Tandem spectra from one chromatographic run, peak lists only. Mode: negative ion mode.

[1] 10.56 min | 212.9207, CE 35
Peak m/z,Height
128.933,1.00

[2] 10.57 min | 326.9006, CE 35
Peak m/z,Height
158.961,0.09
242.903,1.00

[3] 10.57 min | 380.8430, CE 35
Peak m/z,Height
128.965,0.06
212.934,0.06
296.790,1.00

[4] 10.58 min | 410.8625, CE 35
Peak m/z,Height
158.885,0.05
242.899,0.17
326.687,1.00

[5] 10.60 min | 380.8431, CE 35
Peak m/z,Height
128.956,0.06
212.739,0.05
296.677,1.00

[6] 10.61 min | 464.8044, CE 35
Peak m/z,Height
296.770,0.25
380.681,1.00

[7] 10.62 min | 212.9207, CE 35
Peak m/z,Height
128.929,1.00

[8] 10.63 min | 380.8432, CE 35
Peak m/z,Height
128.860,0.07
212.747,0.08
296.750,1.00

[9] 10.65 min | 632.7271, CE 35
Peak m/z,Height
296.818,0.12
464.400,0.55
548.443,1.00

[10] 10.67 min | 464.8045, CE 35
Peak m/z,Height
296.722,0.23
380.592,1.00

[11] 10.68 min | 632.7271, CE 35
Peak m/z,Height
463.754,0.04
464.551,0.26
548.482,1.00

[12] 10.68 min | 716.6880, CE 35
Peak m/z,Height
464.563,1.00
547.850,0.39
548.610,0.39
632.416,0.69

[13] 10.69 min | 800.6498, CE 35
Peak m/z,Height
296.798,0.05
463.997,0.07
464.665,0.43
548.427,0.98
631.779,0.09
632.407,1.00
715.570,0.09
716.372,0.96

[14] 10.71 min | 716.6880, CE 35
Peak m/z,Height
380.474,0.35
464.632,0.59
548.737,1.00
632.094,0.80
632.798,0.25

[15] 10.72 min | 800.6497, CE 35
Peak m/z,Height
296.799,0.03
463.929,0.04
464.555,0.26
547.915,0.11
548.533,0.76
632.376,1.00
716.281,0.82

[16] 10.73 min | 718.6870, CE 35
Peak m/z,Height
380.690,0.24
382.437,0.19
466.213,0.07
548.637,0.82
550.518,0.72
634.244,1.00

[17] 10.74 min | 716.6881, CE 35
Peak m/z,Height
296.671,0.17
380.483,0.08
464.797,0.32
548.584,1.00
632.596,0.96

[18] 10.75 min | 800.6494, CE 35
Peak m/z,Height
296.721,0.06
380.668,0.17
464.438,0.36
547.843,0.07
548.582,0.86
632.426,1.00
716.271,0.98

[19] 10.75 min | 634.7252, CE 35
Peak m/z,Height
296.815,0.14
380.844,0.05
382.237,0.06
382.882,0.06
464.402,0.07
469.034,0.08
547.900,0.16
550.467,1.00
551.179,0.03
590.712,0.18

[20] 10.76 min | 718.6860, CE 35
Peak m/z,Height
380.440,0.09
548.545,0.04
550.170,0.15
550.856,0.14
582.726,0.03
632.342,0.04
634.696,1.00

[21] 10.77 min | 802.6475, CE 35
Peak m/z,Height
464.428,0.20
466.489,0.12
548.413,0.26
549.763,0.17
550.602,0.36
632.408,0.20
633.623,0.24
634.524,0.74
716.504,0.27
717.644,0.37
718.540,1.00

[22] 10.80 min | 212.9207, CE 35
Peak m/z,Height
128.933,1.00

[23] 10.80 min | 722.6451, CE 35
Peak m/z,Height
470.524,0.06
554.521,0.21
586.700,0.22
636.592,0.04
638.517,1.00

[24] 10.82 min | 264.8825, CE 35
Peak m/z,Height
180.779,1.00
218.842,0.47

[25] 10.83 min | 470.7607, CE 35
Peak m/z,Height
302.930,0.05
386.704,1.00

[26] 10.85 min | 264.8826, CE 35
Peak m/z,Height
180.934,1.00
218.862,0.52

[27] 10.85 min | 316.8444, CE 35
Peak m/z,Height
232.860,0.12
270.848,1.00

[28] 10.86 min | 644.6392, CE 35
Peak m/z,Height
468.770,0.09
470.801,0.05
476.735,0.14
560.608,1.00

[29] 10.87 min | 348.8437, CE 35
Peak m/z,Height
156.999,0.15
212.993,0.19
218.982,0.27
263.151,0.42
264.944,1.00
303.054,0.15
311.039,0.09
312.142,0.22

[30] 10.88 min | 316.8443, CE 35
Peak m/z,Height
232.947,0.12
270.853,1.00

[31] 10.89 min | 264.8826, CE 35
Peak m/z,Height
180.835,1.00
218.819,0.45

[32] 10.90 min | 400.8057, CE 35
Peak m/z,Height
172.130,0.68
228.074,0.88
245.152,0.52
262.849,1.00
265.151,0.42
290.168,0.74
310.856,0.51

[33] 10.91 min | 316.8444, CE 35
Peak m/z,Height
232.924,0.11
270.870,1.00

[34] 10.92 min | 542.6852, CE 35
Peak m/z,Height
232.828,0.09
406.809,1.00

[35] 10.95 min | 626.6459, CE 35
Peak m/z,Height
450.906,0.56
451.994,0.06
452.809,1.00
453.757,0.05

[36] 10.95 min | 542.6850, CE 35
Peak m/z,Height
232.946,0.13
406.820,1.00

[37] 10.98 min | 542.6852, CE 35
Peak m/z,Height
232.977,0.14
406.811,1.00

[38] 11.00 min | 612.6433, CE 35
Peak m/z,Height
232.864,0.04
241.182,0.09
273.000,0.36
274.086,0.22
387.162,0.04
387.929,0.03
422.937,0.04
433.903,0.08
435.080,0.10
436.793,0.28
438.860,0.12
439.686,0.04
444.465,0.09
474.065,0.04
476.022,0.19
476.908,0.07
485.108,0.06
486.995,0.04
527.720,0.35
528.684,1.00
529.292,0.06

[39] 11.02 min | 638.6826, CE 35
Peak m/z,Height
470.781,0.26
552.011,0.04
554.485,1.00

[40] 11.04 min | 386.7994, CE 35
Peak m/z,Height
302.836,1.00

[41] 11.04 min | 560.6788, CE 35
Peak m/z,Height
476.759,1.00

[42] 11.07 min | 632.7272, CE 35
Peak m/z,Height
464.417,0.57
465.102,0.03
467.010,0.07
497.104,0.10
519.212,0.06
546.761,0.13
548.079,0.17
548.726,1.00

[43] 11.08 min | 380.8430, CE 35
Peak m/z,Height
128.900,0.06
212.936,0.06
296.769,1.00

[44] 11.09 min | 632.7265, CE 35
Peak m/z,Height
296.127,0.05
378.233,0.17
379.040,0.04
409.218,0.06
464.282,0.44
465.082,0.10
466.930,0.05
534.291,0.04
538.828,0.08
545.846,0.04
546.705,0.09
548.342,1.00
548.949,0.59
549.625,0.08
560.953,0.06
568.637,0.03
572.689,0.07
586.674,0.04

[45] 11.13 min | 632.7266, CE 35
Peak m/z,Height
332.990,0.04
378.015,0.15
380.710,0.16
461.934,0.11
464.357,0.27
465.108,0.08
466.789,0.23
470.951,0.06
534.150,0.04
546.045,0.06
548.101,1.00
548.902,0.98
572.764,0.11

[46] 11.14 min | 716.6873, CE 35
Peak m/z,Height
426.976,0.03
453.025,0.05
464.236,0.18
464.849,0.07
476.874,0.04
547.977,0.16
548.654,0.46
550.152,0.12
550.816,0.20
580.641,0.05
602.127,0.04
610.233,0.08
610.950,0.05
615.134,0.08
632.017,0.61
632.719,1.00
633.375,0.05
652.241,0.07
656.575,0.12
670.505,0.06
673.906,0.13
697.851,0.05

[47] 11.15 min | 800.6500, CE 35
Peak m/z,Height
296.805,0.07
464.383,0.34
548.416,0.83
629.913,0.06
631.602,0.18
632.408,1.00
634.515,0.52
664.617,0.07
705.999,0.04
716.057,0.78
716.712,0.80
754.594,0.12

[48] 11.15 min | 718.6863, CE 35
Peak m/z,Height
548.561,0.07
550.532,0.28
551.551,0.04
552.612,0.05
632.425,0.12
634.643,1.00

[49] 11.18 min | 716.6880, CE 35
Peak m/z,Height
296.714,0.04
464.410,0.13
548.045,0.05
548.650,0.72
550.619,0.17
580.720,0.06
596.865,0.06
601.846,0.04
629.680,0.04
632.433,1.00
670.239,0.04
670.902,0.07
674.029,0.04

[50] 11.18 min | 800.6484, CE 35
Peak m/z,Height
463.957,0.05
464.667,0.20
548.499,0.66
632.386,0.83
633.268,0.05
634.573,0.16
670.648,0.05
715.815,0.24
716.624,1.00
754.573,0.10

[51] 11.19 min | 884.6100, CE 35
Peak m/z,Height
460.887,0.03
548.148,0.08
548.778,0.13
550.653,0.04
632.042,0.16
632.727,0.16
634.518,0.08
638.900,0.03
704.863,0.08
713.990,0.05
714.938,0.04
715.927,0.58
716.939,0.08
748.180,0.07
799.625,1.00
800.699,0.31
838.150,0.09

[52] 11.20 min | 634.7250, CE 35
Peak m/z,Height
498.227,0.05
523.983,0.04
549.763,0.04
550.441,1.00

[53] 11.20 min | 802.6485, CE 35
Peak m/z,Height
548.434,0.17
550.389,0.24
551.033,0.03
632.128,0.24
633.869,0.11
634.564,0.38
670.615,0.03
716.389,0.10
717.836,0.23
718.604,1.00
747.611,0.05
756.521,0.33

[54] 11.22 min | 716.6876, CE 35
Peak m/z,Height
464.476,0.33
546.682,0.05
548.643,0.50
550.742,0.16
630.809,0.08
632.528,1.00
638.840,0.04
656.773,0.04
670.696,0.08
693.372,0.05
698.216,0.09

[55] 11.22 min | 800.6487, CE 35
Peak m/z,Height
464.525,0.14
548.515,0.36
632.483,0.58
634.348,0.05
664.417,0.05
716.379,1.00
739.566,0.04
754.280,0.09
782.905,0.03

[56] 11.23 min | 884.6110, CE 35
Peak m/z,Height
548.872,0.10
605.332,0.04
630.091,0.10
632.006,0.05
632.683,0.05
670.464,0.08
704.910,0.07
710.615,0.12
713.539,0.03
714.668,0.04
715.664,0.34
716.543,0.35
775.705,0.05
785.811,0.13
799.410,0.36
800.545,1.00
818.318,0.09
838.679,0.34
848.800,0.08
865.786,0.19
866.674,0.14

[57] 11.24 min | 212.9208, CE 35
Peak m/z,Height
128.843,1.00

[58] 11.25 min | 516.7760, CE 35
Peak m/z,Height
293.013,0.08
337.220,0.24
411.004,0.03
430.704,0.15
432.794,1.00
448.125,0.04
456.718,0.05
470.542,0.03
498.106,0.06
498.999,0.05

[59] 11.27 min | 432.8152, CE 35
Peak m/z,Height
264.894,0.21
335.156,0.33
348.698,0.98
376.808,0.34
405.271,0.22
414.041,1.00

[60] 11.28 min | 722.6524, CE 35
Peak m/z,Height
554.695,0.04
592.612,0.13
638.501,0.34
676.540,1.00
686.778,0.03
704.763,0.10

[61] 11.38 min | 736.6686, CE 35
Peak m/z,Height
568.869,0.06
645.157,0.04
650.615,0.10
652.562,1.00
718.793,0.04

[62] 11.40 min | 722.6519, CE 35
Peak m/z,Height
554.655,0.10
592.655,0.18
638.557,0.41
676.449,1.00

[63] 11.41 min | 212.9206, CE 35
Peak m/z,Height
128.956,1.00

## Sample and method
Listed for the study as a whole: Petroselinum crispum, blank sample
Instrument: LTQ-FT (Thermo Fisher Scientific)
Sample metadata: tissue: shoot; cultivar: Paramount; treatment: cultivation shelf grown; organism: Petroselinum crispum
Project: LC-MS analysis of parsley
Repository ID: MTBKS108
